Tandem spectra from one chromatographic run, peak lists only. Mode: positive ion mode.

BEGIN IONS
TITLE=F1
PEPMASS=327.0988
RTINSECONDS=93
93.0039 12
107.0090 26
108.0167 32
110.0437 9
111.0165 13
120.0546 15
121.0133 100
122.0170 6
130.0403 11
134.0365 8
136.0504 9
146.0369 14
158.0382 24
162.0904 5
175.0650 8
216.0587 11
228.0686 5
270.1548 6
282.1670 5
310.0834 8
325.1158 8
327.0994 20
END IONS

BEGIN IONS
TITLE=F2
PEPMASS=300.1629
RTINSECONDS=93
70.0326 3
84.0502 5
86.0658 7
110.0435 9
118.0392 4
121.0127 7
127.0066 100
128.0103 4
129.0769 9
130.0403 5
136.0372 5
142.0619 4
146.0376 3
157.0532 6
158.0375 4
197.0923 40
198.0942 6
213.0870 5
252.1560 12
254.0681 4
256.1701 7
282.0859 9
END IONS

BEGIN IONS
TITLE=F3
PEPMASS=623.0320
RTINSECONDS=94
289.9299 5
331.9440 7
351.9515 5
352.9394 4
393.9620 13
413.9685 8
415.9626 8
455.9821 11
457.9769 4
475.9915 10
477.9847 26
540.0049 67
541.0056 9
558.0148 20
623.0316 100
END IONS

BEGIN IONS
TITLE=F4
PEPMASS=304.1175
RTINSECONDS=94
84.0129 17
84.0498 9
118.0384 72
129.0765 23
130.0396 81
131.0424 9
142.0264 13
146.0381 9
156.0559 15
157.0539 100
158.0376 53
169.0537 11
172.0549 20
175.0653 25
200.0630 10
201.0817 10
204.0585 23
213.0851 21
244.0938 11
259.1044 22
290.0690 9
302.1374 17
END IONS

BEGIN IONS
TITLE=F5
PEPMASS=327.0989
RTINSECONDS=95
86.0656 7
93.0037 10
107.0085 29
108.0156 21
110.0443 6
111.0161 22
116.0436 8
120.0541 20
121.0133 100
122.0158 7
130.0392 7
134.0346 7
136.0503 13
146.0369 17
158.0376 21
175.0654 9
188.0606 7
216.0594 14
282.1678 7
310.0821 10
325.1163 12
327.0954 21
END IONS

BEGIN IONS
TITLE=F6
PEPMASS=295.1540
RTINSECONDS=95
84.0131 14
84.0511 7
91.0236 15
95.0313 8
103.0246 6
107.0215 6
110.0439 16
119.0224 16
120.0542 74
121.0552 7
122.0446 16
130.0384 8
132.0204 6
136.0512 100
137.0545 13
166.0658 8
186.0715 12
201.0625 6
221.1474 33
222.1526 6
252.1553 15
267.1100 9
END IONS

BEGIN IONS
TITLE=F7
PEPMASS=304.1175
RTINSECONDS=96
84.0131 31
84.0493 12
86.0656 14
118.0385 81
129.0766 26
130.0390 51
141.0420 9
146.0370 10
156.0574 15
157.0537 100
158.0381 54
160.0541 9
169.0535 10
172.0547 15
175.0651 29
176.0622 9
204.0581 38
213.0849 26
242.0769 11
244.0931 12
259.1050 25
302.1397 11
END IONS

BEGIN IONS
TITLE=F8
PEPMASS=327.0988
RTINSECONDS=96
84.0493 6
86.0652 8
93.0026 8
107.0085 28
108.0169 23
110.0440 7
111.0173 18
116.0444 9
120.0538 11
121.0132 100
122.0176 6
130.0388 11
136.0504 11
146.0367 21
158.0369 21
175.0670 7
188.0621 7
189.0451 12
216.0592 25
310.0827 10
325.1165 13
327.0995 23
END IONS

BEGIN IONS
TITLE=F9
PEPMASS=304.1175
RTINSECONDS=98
84.0137 20
84.0502 10
118.0385 89
129.0766 20
130.0397 65
131.0437 10
142.0266 12
146.0358 14
156.0567 12
157.0536 100
158.0379 56
160.0529 8
169.0541 10
172.0537 10
175.0656 26
188.0526 8
204.0585 28
213.0839 23
244.0939 9
259.1048 26
302.1375 9
304.1149 9
END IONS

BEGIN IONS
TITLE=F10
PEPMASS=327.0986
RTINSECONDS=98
70.0316 7
86.0667 8
93.0045 15
107.0091 23
108.0161 35
110.0440 10
111.0171 20
116.0435 9
120.0543 12
121.0131 100
122.0159 7
130.0390 12
134.0344 7
146.0372 19
149.0740 7
157.0541 7
158.0379 24
216.0583 14
270.1587 7
310.0804 7
325.1178 15
327.0989 21
END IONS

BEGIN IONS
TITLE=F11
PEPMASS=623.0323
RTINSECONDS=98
289.9310 4
331.9443 5
333.9403 4
351.9514 5
353.9458 4
393.9627 13
413.9682 8
415.9637 10
455.9804 13
457.9747 4
475.9903 17
477.9857 28
540.0041 77
541.0095 7
558.0150 23
623.0312 100
END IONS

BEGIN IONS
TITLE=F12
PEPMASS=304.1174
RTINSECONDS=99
84.0139 24
86.0653 7
118.0385 63
119.0413 7
129.0770 10
130.0397 62
141.0423 5
142.0253 9
146.0376 12
156.0562 11
157.0535 100
158.0375 33
160.0539 8
169.0550 12
175.0662 21
204.0606 9
213.0850 17
220.0533 9
244.0936 8
259.1047 14
288.0847 7
302.1357 10
END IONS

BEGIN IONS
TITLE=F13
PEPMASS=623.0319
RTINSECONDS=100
287.9307 4
289.9310 4
331.9445 9
351.9524 6
353.9467 4
393.9621 15
413.9720 8
415.9665 11
455.9830 13
457.9774 5
475.9902 15
477.9870 30
540.0029 83
541.0068 8
558.0150 23
623.0317 100
END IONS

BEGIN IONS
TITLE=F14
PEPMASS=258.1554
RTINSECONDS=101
84.0135 12
84.9977 100
86.0660 15
104.0807 13
110.0437 12
121.0376 19
124.9729 16
144.0780 15
149.0423 11
154.0983 20
158.0389 19
170.0382 14
172.0534 13
176.0629 13
184.0549 14
190.0777 17
196.0545 13
199.0746 12
201.0847 12
202.0793 92
210.0687 11
213.0832 11
END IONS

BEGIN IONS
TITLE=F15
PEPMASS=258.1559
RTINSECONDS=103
84.9978 100
86.0662 13
104.0787 13
122.0362 13
124.0125 17
144.0788 13
149.0380 22
154.1008 13
158.0403 13
164.0626 13
170.0393 16
177.0703 15
190.0788 18
192.0859 17
196.0542 19
199.0746 16
200.0781 18
200.1100 13
201.0837 20
202.0800 91
213.0849 18
258.1528 16
END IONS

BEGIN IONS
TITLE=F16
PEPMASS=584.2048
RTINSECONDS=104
147.0352 32
149.0515 15
177.0118 15
181.0274 8
199.0534 6
208.9887 5
231.0274 36
254.0473 7
288.0513 4
293.0866 9
296.0604 5
308.0678 6
325.0892 100
326.0912 15
327.0852 9
379.1031 10
436.1235 7
437.1433 13
454.1367 28
455.1417 6
566.1935 12
584.2017 5
END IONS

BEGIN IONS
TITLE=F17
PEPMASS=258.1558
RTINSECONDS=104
84.9979 100
110.0444 9
124.0126 17
124.9740 9
132.0208 10
133.0384 9
144.0791 12
149.0398 10
158.0365 9
162.0423 12
170.0758 12
174.0448 13
175.0645 9
184.0534 10
190.0790 18
196.0538 11
197.1107 12
199.0767 19
201.0851 9
202.0779 76
213.0862 12
258.1550 14
END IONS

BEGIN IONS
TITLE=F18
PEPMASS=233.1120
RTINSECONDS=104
103.0255 7
115.0264 3
119.0230 3
120.0551 4
132.0554 12
133.0630 25
134.0700 4
135.0295 4
146.0374 5
147.0314 4
155.0491 4
158.0734 6
160.0531 4
160.0897 13
168.0593 5
170.0744 25
174.0455 6
187.1030 100
188.0612 20
188.1065 13
216.0580 8
233.1117 28
END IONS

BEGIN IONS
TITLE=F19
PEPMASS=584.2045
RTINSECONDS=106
118.0056 6
147.0354 33
149.0515 13
177.0128 16
181.0288 7
199.0525 7
208.9875 5
231.0275 31
254.0473 12
288.0519 6
296.0621 8
325.0897 100
326.0919 16
327.0862 9
379.1043 9
391.1019 7
436.1255 8
437.1453 15
438.1485 5
454.1369 26
455.1408 7
566.1959 12
END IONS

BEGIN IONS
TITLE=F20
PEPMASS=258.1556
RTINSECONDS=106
84.0503 15
84.9974 100
86.0667 9
110.0435 9
121.0385 11
124.0125 11
124.9725 13
130.0399 13
158.0380 10
162.0421 12
164.0597 9
170.0388 18
170.0747 11
170.1322 15
174.0458 15
177.0681 12
199.0738 14
201.0856 11
202.0804 80
206.0383 10
213.0840 14
258.1531 14
END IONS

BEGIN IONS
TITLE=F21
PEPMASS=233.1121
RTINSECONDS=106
91.0256 3
103.0255 6
118.0370 3
120.0535 3
130.0393 3
132.0557 11
133.0630 14
135.0303 4
146.0730 3
147.0320 4
158.0739 6
160.0547 4
160.0895 11
168.0594 3
170.0754 22
171.0781 4
174.0450 8
187.1032 100
188.0624 24
188.1055 10
216.0592 9
233.1124 21
END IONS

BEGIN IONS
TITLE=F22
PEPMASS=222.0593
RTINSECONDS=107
73.9914 6
84.0485 4
91.0249 4
103.0255 15
105.0412 15
120.0545 16
121.0023 5
121.0382 7
130.0362 5
131.0238 100
132.0267 12
132.0560 5
133.0037 13
133.0394 18
134.0353 7
147.0214 6
148.0518 35
158.0376 13
159.0217 33
160.0540 29
176.0509 16
222.0607 5
END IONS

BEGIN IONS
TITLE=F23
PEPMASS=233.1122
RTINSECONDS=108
91.0254 3
103.0247 5
107.0203 4
118.0389 4
130.0403 5
131.0240 4
132.0564 7
133.0628 9
135.0312 4
143.0484 4
144.0578 6
147.0319 5
158.0738 9
160.0894 15
170.0753 24
174.0454 9
187.1031 100
188.0629 22
188.1069 14
201.0608 4
216.0583 13
233.1125 27
END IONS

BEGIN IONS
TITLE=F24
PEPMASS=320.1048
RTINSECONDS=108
81.0014 9
94.0101 33
108.0169 100
109.0205 14
110.0424 13
120.0171 14
120.0530 11
121.0142 19
122.0352 11
146.0355 27
173.0500 15
174.0466 17
188.0500 41
199.0561 19
200.0644 13
201.0527 13
213.0644 16
217.0441 16
220.0513 10
227.0660 22
261.0726 11
320.1035 42
END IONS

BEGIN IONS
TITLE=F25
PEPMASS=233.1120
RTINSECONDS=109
103.0256 7
107.0209 6
118.0384 5
120.0540 4
130.0397 4
132.0552 7
133.0625 10
144.0568 4
146.0379 4
147.0313 4
158.0724 6
160.0515 4
160.0900 15
170.0756 26
173.0620 5
174.0461 6
187.1034 100
188.0619 25
188.1062 10
201.0582 6
216.0598 10
233.1131 17
END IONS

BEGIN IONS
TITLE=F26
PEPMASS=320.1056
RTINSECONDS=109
84.0483 9
86.0648 10
94.0105 22
108.0167 100
109.0216 13
119.0223 14
120.0187 20
120.0541 16
121.0133 9
130.0377 11
146.0376 23
173.0522 17
174.0451 11
188.0512 33
199.0555 15
201.0586 13
213.0629 13
227.0630 29
259.0565 10
261.0728 9
263.0545 17
320.1032 52
END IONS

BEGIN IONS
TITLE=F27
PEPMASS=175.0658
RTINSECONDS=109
77.0061 24
84.9288 17
91.0225 18
100.0479 44
103.0272 20
107.0282 15
108.0176 26
120.0186 14
121.0122 33
121.0470 13
130.0407 100
131.0272 23
131.0457 31
133.0657 23
134.0346 49
135.0300 22
149.0479 73
157.0534 16
158.0351 14
159.0339 19
160.0887 22
175.0650 15
END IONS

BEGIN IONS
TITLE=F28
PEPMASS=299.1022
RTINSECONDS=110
70.0313 9
84.0508 10
86.0652 13
93.0025 14
107.0084 12
108.0167 13
111.0153 17
121.0132 100
128.0446 12
130.0701 8
146.0370 10
147.0324 19
169.0537 13
185.0505 9
189.0460 10
215.1003 8
239.0647 9
254.0674 45
279.0609 13
297.1101 12
297.1646 8
299.0992 15
END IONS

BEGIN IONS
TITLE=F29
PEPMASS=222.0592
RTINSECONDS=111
73.9914 8
91.0238 4
103.0258 28
105.0410 13
115.0273 6
120.0534 19
121.0392 7
131.0236 100
132.0268 10
132.0552 8
133.0026 11
133.0394 17
134.0361 6
147.0258 5
148.0523 40
158.0376 12
159.0218 32
160.0228 4
160.0530 39
161.0559 5
176.0500 26
220.1170 5
END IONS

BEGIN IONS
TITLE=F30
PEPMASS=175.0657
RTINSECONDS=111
70.0316 20
79.0224 13
80.0166 15
91.0245 17
100.0467 72
103.0261 22
104.0237 16
107.0209 28
108.0177 62
118.0403 13
121.0112 20
128.0233 21
130.0397 100
131.0303 38
134.0361 55
135.0311 47
146.0357 17
149.0483 59
159.0336 23
160.0913 18
173.0859 16
175.0643 13
END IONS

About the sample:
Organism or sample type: Agaricus buckmacadooi
MS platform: impact HD
Run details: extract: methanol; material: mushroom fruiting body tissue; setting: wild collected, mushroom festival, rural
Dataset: Mount Pisgah Mushrooms 2019 Samples
Accession: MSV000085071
